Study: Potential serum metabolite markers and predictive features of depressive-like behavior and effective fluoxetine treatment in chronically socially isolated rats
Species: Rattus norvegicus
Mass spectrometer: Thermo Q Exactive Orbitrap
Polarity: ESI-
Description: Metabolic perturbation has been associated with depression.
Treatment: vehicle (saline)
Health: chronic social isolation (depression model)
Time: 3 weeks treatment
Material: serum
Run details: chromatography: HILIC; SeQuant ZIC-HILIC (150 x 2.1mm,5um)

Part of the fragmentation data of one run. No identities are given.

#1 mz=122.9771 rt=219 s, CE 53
high, 30-100%: 79.958
mid, 10-30%: 122.978 94.982
low, 0-10%: 73.065

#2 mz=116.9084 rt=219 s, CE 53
high, 30-100%: 99.927 73.030

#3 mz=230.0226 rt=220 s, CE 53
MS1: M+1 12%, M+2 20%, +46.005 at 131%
high, 30-100%: 91.973 119.542 85.769 113.207 63.714 84.064 64.158 85.636 75.905 53.452 61.492 51.382

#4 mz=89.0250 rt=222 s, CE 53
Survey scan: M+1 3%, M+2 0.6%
high, 30-100%: 89.025
low, 0-10%: 71.014 87.009

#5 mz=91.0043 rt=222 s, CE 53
high, 30-100%: 60.012 75.554 65.311 59.118 87.526 57.708 57.168 64.977 57.493 65.808

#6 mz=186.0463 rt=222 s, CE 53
high, 30-100%: 186.046 114.026
mid, 10-30%: 88.120 66.993 64.087 112.964

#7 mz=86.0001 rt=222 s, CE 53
high, 30-100%: 86.000
mid, 10-30%: 58.569 59.292

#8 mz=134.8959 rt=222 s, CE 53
high, 30-100%: 134.896 99.927
mid, 10-30%: 115.022 113.999 89.025

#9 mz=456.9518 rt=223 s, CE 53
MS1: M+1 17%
high, 30-100%: 93.035 137.026
mid, 10-30%: 91.976 108.023
low, 0-10%: 448.335 456.952 96.962 205.139 208.181

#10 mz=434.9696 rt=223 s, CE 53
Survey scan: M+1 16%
high, 30-100%: 93.035 91.974 216.983 82.015 55.905

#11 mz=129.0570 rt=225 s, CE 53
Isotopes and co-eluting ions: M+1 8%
high, 30-100%: 91.977 84.944 129.057 91.972 105.044 54.915

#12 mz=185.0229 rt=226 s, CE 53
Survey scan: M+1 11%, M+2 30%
high, 30-100%: 132.322 95.759 143.587 143.151 50.987 76.696 72.856 58.845 51.615

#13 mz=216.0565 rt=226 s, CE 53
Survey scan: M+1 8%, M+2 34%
high, 30-100%: 114.026 216.056
mid, 10-30%: 93.036 91.013

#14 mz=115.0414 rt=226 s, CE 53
high, 30-100%: 71.014 60.115 63.004 82.599 61.098 73.959 55.374

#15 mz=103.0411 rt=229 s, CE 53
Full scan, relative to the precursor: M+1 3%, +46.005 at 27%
high, 30-100%: 103.041 59.014 57.034 91.976
mid, 10-30%: 73.030

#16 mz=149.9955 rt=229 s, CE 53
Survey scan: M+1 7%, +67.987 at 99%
high, 30-100%: 149.996 106.006 74.965 51.058

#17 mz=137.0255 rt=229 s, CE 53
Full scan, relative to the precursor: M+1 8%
high, 30-100%: 93.035
low, 0-10%: 137.026 65.040 90.919

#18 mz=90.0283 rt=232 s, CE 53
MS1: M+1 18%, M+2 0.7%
high, 30-100%: 90.029
low, 0-10%: 53.146 76.679 59.017 58.839 54.974

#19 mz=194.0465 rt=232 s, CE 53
high, 30-100%: 79.958 194.050
mid, 10-30%: 106.982
low, 0-10%: 80.966 93.036 130.089 146.019

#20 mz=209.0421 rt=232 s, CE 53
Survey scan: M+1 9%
high, 30-100%: 138.882 91.976 121.998 64.996

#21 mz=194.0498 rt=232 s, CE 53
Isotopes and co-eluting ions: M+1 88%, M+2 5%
high, 30-100%: 79.958 194.050
mid, 10-30%: 80.966 106.982
low, 0-10%: 93.035

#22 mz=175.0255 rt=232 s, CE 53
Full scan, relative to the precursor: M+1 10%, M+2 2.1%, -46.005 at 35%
high, 30-100%: 91.976 87.009 101.992 101.057 82.108

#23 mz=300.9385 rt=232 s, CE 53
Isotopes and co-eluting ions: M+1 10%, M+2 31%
high, 30-100%: 96.679 166.681 98.774 57.714 78.913 135.357 109.252 188.792 184.765 54.416 55.524

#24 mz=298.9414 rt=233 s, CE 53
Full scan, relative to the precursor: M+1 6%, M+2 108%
high, 30-100%: 268.500 156.236 91.972 257.359 92.891 63.866 88.703 88.535 58.745 66.029 52.232

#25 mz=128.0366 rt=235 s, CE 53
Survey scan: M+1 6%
high, 30-100%: 128.037
mid, 10-30%: 70.470 53.476 123.103

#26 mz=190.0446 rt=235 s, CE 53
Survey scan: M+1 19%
high, 30-100%: 136.145 128.036 64.019 58.966

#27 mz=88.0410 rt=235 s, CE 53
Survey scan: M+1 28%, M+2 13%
high, 30-100%: 88.041
mid, 10-30%: 59.014 69.164 66.410 71.209 52.802

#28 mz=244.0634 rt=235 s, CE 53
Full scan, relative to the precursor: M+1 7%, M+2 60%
high, 30-100%: 115.022
mid, 10-30%: 244.063 61.988 84.096

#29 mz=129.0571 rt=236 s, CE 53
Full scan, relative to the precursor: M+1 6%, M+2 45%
high, 30-100%: 88.041 95.891 85.066 119.928 78.952 59.999

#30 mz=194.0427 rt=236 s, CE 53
high, 30-100%: 79.958
low, 0-10%: 80.966 106.982 91.973 93.035 61.988 128.129 104.066 104.023 51.985

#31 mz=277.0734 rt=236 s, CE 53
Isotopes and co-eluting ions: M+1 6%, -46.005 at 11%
high, 30-100%: 277.073 145.033 91.976 115.022
mid, 10-30%: 85.011 157.199 144.191 119.961 184.146 119.971

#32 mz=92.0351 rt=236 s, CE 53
high, 30-100%: 92.035 82.705

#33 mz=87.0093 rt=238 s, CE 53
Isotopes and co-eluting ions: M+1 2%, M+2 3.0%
high, 30-100%: 87.009

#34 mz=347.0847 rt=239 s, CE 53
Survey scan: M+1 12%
high, 30-100%: 61.988
mid, 10-30%: 247.546 235.610 86.404 175.114 196.369 129.705 68.166 59.043

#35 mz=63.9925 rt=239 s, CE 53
high, 30-100%: 63.993

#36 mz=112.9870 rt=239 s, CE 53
high, 30-100%: 68.996 69.035 70.831 66.407 54.385 90.887

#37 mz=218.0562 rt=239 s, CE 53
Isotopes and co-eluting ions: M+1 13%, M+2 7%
high, 30-100%: 94.039 218.057 115.022 138.029
mid, 10-30%: 165.169 116.026

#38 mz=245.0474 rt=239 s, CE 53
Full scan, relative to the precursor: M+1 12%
high, 30-100%: 115.022 150.033 245.047 186.899 122.039
mid, 10-30%: 153.905 83.877 74.029

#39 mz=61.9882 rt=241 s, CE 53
high, 30-100%: 61.988

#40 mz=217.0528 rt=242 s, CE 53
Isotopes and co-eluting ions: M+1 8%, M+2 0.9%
high, 30-100%: 115.022 93.035 217.053
mid, 10-30%: 137.026
low, 0-10%: 71.014 145.032 101.006 114.026 96.961 198.216 91.973 101.025 172.993

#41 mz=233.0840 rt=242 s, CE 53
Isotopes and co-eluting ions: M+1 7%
high, 30-100%: 233.084 115.022
mid, 10-30%: 89.025 153.057 55.991

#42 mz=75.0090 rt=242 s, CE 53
high, 30-100%: 75.009 65.933 52.047 51.954

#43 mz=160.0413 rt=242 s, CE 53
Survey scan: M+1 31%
high, 30-100%: 160.042 132.047
mid, 10-30%: 111.966 78.918

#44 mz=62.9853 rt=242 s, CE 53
high, 30-100%: 62.985
low, 0-10%: 53.876 58.323 56.769

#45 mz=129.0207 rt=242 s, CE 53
high, 30-100%: 85.030 84.944 82.050 122.869 69.003

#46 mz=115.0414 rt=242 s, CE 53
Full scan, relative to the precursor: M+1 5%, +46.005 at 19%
high, 30-100%: 99.927 62.324 71.050 79.343 82.387

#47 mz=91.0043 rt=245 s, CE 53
high, 30-100%: 54.100

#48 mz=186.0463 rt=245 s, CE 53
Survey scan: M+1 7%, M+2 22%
high, 30-100%: 114.026 186.046
low, 0-10%: 133.984 126.855 153.824 78.058 61.040

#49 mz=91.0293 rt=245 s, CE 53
high, 30-100%: 91.029
mid, 10-30%: 57.373 63.855 57.622 61.334

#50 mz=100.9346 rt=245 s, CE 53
high, 30-100%: 82.203 57.820 69.016 56.623 55.971

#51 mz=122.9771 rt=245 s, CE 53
high, 30-100%: 79.958 122.977
mid, 10-30%: 94.982
low, 0-10%: 91.976 90.030 93.996

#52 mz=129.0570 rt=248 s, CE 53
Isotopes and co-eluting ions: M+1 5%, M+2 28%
high, 30-100%: 85.030 80.003 82.965 91.976 105.127

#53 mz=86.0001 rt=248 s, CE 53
high, 30-100%: 86.000
mid, 10-30%: 84.964

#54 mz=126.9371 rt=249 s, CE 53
high, 30-100%: 91.975 82.946
mid, 10-30%: 50.836 54.276

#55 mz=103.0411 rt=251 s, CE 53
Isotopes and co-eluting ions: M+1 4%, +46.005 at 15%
high, 30-100%: 103.041 57.034 59.014
mid, 10-30%: 86.106 53.962

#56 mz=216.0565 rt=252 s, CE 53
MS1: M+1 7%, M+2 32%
high, 30-100%: 114.026 216.057
mid, 10-30%: 91.973 168.797

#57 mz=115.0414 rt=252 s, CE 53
high, 30-100%: 91.976

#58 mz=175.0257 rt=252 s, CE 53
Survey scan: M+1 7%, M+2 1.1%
high, 30-100%: 158.242 140.051 94.135 53.830 51.779

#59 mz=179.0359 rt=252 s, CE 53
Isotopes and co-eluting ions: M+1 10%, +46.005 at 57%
high, 30-100%: 135.047 134.039
mid, 10-30%: 179.036 57.976 66.990

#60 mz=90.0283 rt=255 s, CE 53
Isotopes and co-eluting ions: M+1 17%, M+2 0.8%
high, 30-100%: 90.029
low, 0-10%: 56.050 60.039 53.571 61.366 52.272

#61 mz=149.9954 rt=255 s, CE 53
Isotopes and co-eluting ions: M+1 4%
high, 30-100%: 145.246 121.659 58.663 113.041 117.626 106.230 113.163

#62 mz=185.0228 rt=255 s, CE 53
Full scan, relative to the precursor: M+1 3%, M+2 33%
high, 30-100%: 107.773 62.444 59.177 62.257 61.529 62.696 60.814 55.176 51.918 50.727

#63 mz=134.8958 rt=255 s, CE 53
high, 30-100%: 134.896 99.927
